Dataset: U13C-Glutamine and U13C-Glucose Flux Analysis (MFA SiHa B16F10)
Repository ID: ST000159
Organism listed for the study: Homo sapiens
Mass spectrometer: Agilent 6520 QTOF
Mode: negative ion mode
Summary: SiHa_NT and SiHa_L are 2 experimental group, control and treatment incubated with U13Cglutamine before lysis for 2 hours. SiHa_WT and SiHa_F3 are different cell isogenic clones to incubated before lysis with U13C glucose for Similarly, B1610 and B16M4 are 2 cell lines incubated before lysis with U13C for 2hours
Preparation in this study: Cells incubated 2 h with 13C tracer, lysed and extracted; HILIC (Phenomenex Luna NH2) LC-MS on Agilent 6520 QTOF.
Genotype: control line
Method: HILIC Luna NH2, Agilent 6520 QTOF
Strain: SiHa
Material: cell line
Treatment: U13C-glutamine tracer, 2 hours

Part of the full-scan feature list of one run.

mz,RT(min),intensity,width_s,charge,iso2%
308.885,18.87,1.2e3,20,-,-
235.180,18.87,1.1e3,98,-,-
434.292,18.87,9.4e2,49,-,-
249.019,18.89,1.8e3,12,-,-
439.965,18.89,1.4e3,20,-,-
459.310,18.89,1.3e3,17,-,-
211.079,18.89,1.1e3,33,-,-
270.930,18.90,3.0e3,63,-,-
441.134,18.90,1.7e3,27,-,-
250.868,18.90,1.4e3,9,-,-
208.071,18.90,1.4e3,179,-,-
193.050,18.90,1.4e3,12,-,-
275.108,18.90,1.3e3,27,-,-
254.955,18.90,9.2e2,7,-,-
155.059,18.92,1.2e3,7,-,-
463.277,18.92,1.0e3,23,-,-
247.044,18.92,1.0e3,11,-,-
424.976,18.92,9.7e2,5,-,-
271.095,18.94,1.2e3,8,-,-
404.231,18.94,9.8e2,77,-,-
254.884,18.95,1.3e3,9,-,-
230.910,18.95,1.2e3,6,-,-
354.849,18.95,9.5e2,18,-,-
190.900,18.97,1.5e3,88,-,-
193.905,18.97,1.1e3,18,-,-
219.564,18.97,9.8e2,18,-,-
134.971,18.99,1.3e3,37,-,-
308.881,19.02,1.4e3,14,-,-
412.824,19.02,9.8e2,12,-,-
478.907,19.04,1.1e3,21,-,-
501.931,19.04,1.1e3,5,-,-
424.977,19.05,1.7e3,16,-,-
459.303,19.05,1.1e3,9,-,-
192.952,19.07,2.3e3,39,-,-
265.150,19.07,1.1e3,24,-,-
406.008,19.07,9.5e2,9,-,-
368.852,19.09,9.5e2,5,-,-
174.059,19.10,1.7e3,19,-,-
312.985,19.10,1.0e3,54,-,-
214.913,19.12,2.2e3,10,-,-
